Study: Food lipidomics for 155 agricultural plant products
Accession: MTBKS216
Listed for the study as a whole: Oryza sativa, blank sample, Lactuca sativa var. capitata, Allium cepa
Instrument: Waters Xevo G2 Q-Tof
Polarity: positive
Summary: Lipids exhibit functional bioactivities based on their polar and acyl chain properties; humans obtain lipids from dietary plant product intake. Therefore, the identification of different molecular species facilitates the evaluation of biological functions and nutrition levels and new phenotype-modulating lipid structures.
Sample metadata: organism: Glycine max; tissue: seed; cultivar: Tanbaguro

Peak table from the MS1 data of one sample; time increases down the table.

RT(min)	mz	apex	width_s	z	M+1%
8.78	979.8968	9.3e2	7	-	-
8.78	895.7097	9.1e2	26	-	-
8.78	147.9357	6.9e2	21	-	-
8.82	959.8398	7.4e2	9	-	-
8.92	905.6212	2.0e3	10	-	-
8.92	1011.8724	7.5e2	8	-	-
8.95	988.8551	1.1e3	19	-	-
8.95	984.8436	8.2e2	30	-	-
8.95	1000.8591	6.5e2	11	1	74
8.99	972.8272	1.7e3	13	-	-
8.99	1002.8910	1.0e3	13	-	-
8.99	1032.8991	9.2e2	8	-	-
8.99	599.4940	7.8e2	8	-	-
8.99	899.5198	6.9e2	15	-	-
9.02	986.8570	6.7e2	15	-	-
9.07	927.9685	1.3e3	9	-	-
9.07	926.5935	1.3e3	11	-	-
9.07	1004.8965	1.2e3	9	-	-
9.07	923.7341	9.5e2	9	-	-
9.10	939.8138	1.7e3	11	-	-
9.10	419.3126	1.5e3	13	-	-
9.10	149.9273	9.7e2	19	-	-
9.10	228.1981	9.5e2	15	-	-
9.10	870.7530	8.9e2	13	-	-
9.10	690.4930	7.9e2	13	-	-
9.10	962.8290	7.5e2	23	-	-
9.17	948.8409	1.2e3	19	-	-
9.20	876.3026	2.0e3	9	-	-
9.20	1000.8884	1.7e3	15	-	-
9.20	965.8486	6.6e2	11	-	-
9.24	887.8001	9.7e2	11	-	-
9.28	901.9703	1.4e3	7	-	-
9.28	976.8604	1.1e3	36	1	50
9.28	1044.6894	7.0e2	11	-	-
9.28	1046.6822	6.5e2	15	-	-
9.31	907.1338	2.0e3	9	-	-
9.31	901.9147	1.3e3	9	-	-
9.31	990.8608	1.0e3	17	-	-
9.31	1013.8938	6.2e2	17	-	-
9.35	981.8568	9.4e2	8	1	47
